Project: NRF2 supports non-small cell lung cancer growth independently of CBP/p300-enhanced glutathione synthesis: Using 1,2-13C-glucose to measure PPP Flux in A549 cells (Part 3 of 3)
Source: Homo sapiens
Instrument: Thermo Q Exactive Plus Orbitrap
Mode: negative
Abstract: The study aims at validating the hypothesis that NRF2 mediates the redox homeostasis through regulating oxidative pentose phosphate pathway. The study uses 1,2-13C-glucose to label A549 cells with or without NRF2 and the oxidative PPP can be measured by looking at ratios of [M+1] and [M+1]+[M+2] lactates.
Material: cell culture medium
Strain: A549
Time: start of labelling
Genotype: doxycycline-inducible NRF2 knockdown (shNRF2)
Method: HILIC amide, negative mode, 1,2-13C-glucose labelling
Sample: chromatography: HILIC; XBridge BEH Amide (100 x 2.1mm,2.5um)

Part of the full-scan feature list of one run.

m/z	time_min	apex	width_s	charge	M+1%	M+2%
327.058	0.99	1.2e5	4	-	-	-
165.022	0.99	1.1e5	9	-	-	-
297.243	0.99	9.3e5	4	1	26	-
101.023	0.99	5.3e5	4	-	-	-
158.060	0.99	1.9e5	3	-	-	-
333.220	0.99	1.6e5	3	-	-	-
337.025	0.99	1.4e5	3	-	-	-
61.019	0.99	1.2e5	4	-	-	-
454.052	0.99	1.1e5	3	-	-	-
106.075	1.00	2.2e5	3	-	-	-
187.073	1.00	1.1e5	3	-	-	-
95.980	1.00	1.1e5	6	-	-	-
65.997	1.01	1.4e5	4	-	-	-
199.170	1.02	4.4e5	3	1	20	-
277.181	1.02	3.3e5	3	1	17	-
138.019	1.02	3.2e5	2	-	-	-
227.058	1.02	3.1e5	3	-	-	-
211.046	1.02	2.8e5	3	-	-	-
124.050	1.02	1.2e6	3	1	7	-
119.060	1.02	1.4e5	11	-	-	-
199.006	1.02	1.3e5	2	-	-	-
194.973	1.02	1.1e5	7	-	-	-
299.259	1.02	9.5e5	2	1	19	-
166.040	1.02	7.9e5	3	-	-	-
149.009	1.02	4.7e5	2	-	-	-
90.008	1.02	4.6e5	3	-	-	-
107.037	1.02	3.0e5	3	-	-	-
161.046	1.02	2.0e5	4	-	-	-
158.054	1.02	1.1e5	4	-	-	-
118.040	1.03	1.4e6	1	-	-	-
241.039	1.03	9.8e5	3	-	-	-
110.035	1.03	7.1e5	2	-	-	-
150.066	1.03	6.6e5	4	-	-	-
269.212	1.03	4.7e5	3	1	23	-
162.066	1.03	3.7e5	4	-	-	-
189.077	1.03	3.4e5	4	-	-	-
226.060	1.03	3.2e5	2	-	-	-
169.051	1.03	2.4e5	3	-	-	-
67.029	1.03	2.2e5	2	-	-	-
162.078	1.03	1.8e5	7	-	-	-
242.038	1.03	1.4e5	3	-	-	-
187.081	1.03	1.3e5	2	-	-	-
93.045	1.03	1.3e5	2	-	-	-
174.066	1.03	1.2e5	4	-	-	-
193.072	1.03	1.1e5	2	-	-	-
293.176	1.05	1.5e6	2	1	16	-
163.062	1.05	9.1e5	3	-	-	-
171.067	1.05	9.1e5	7	-	-	-
121.028	1.05	8.8e5	2	1	7	-
121.051	1.05	7.1e5	2	-	-	-
96.959	1.05	4.9e5	2	-	-	-
299.026	1.05	4.8e5	3	-	-	-
122.035	1.05	4.5e5	1	-	-	-
447.135	1.05	3.8e5	3	-	-	-
161.082	1.05	3.7e5	5	-	-	-
151.039	1.05	3.6e5	2	-	-	-
175.062	1.05	3.3e5	6	-	-	-
263.165	1.05	2.6e5	4	1	21	-
135.044	1.05	2.6e5	2	-	-	-
380.033	1.05	2.4e5	3	-	-	-
174.078	1.05	2.1e5	5	-	-	-
144.044	1.05	1.9e5	2	-	-	-
188.093	1.05	1.9e5	7	-	-	-
239.105	1.05	1.7e5	3	-	-	-
161.046	1.05	1.7e5	2	-	-	-
315.229	1.05	1.6e5	2	-	-	-
187.062	1.05	1.5e5	3	-	-	-
81.044	1.05	1.5e5	3	-	-	-
188.057	1.05	1.4e5	2	-	-	-
253.144	1.05	1.4e5	2	-	-	-
84.950	1.05	1.3e5	2	-	-	-
242.104	1.05	1.1e5	2	-	-	-
198.078	1.06	4.5e5	3	-	-	-
66.008	1.06	3.5e5	2	-	-	-
205.072	1.06	2.4e5	3	-	-	-
156.056	1.06	2.3e5	2	-	-	-
169.051	1.06	1.9e5	5	-	-	-
211.073	1.06	1.7e5	5	-	-	-
135.055	1.06	1.7e5	3	-	-	-
164.082	1.06	1.6e5	3	-	-	-
201.089	1.06	1.2e5	9	-	-	-
356.172	1.06	1.2e5	3	-	-	-
199.073	1.06	1.1e5	3	-	-	-
236.105	1.06	1.1e5	2	-	-	-
180.102	1.06	2.2e5	2	-	-	-
194.905	1.07	5.5e5	5	-	-	-
249.099	1.07	3.7e5	6	-	-	-
271.228	1.07	3.0e5	4	1	15	-
383.176	1.07	1.1e5	2	-	-	-
94.029	1.07	1.1e5	2	-	-	-
130.040	1.07	1.7e6	3	-	-	-
131.035	1.07	1.6e6	3	1	9	-
120.056	1.07	1.4e6	3	-	-	-
92.024	1.07	1.4e6	3	-	-	-
118.040	1.07	1.2e6	2	-	-	-
157.051	1.07	1.1e6	3	-	-	-
90.008	1.07	1.1e6	1	-	-	-
133.051	1.07	1.0e6	3	-	-	-
116.024	1.07	1.0e6	2	-	-	-
186.078	1.07	9.4e5	3	-	-	-
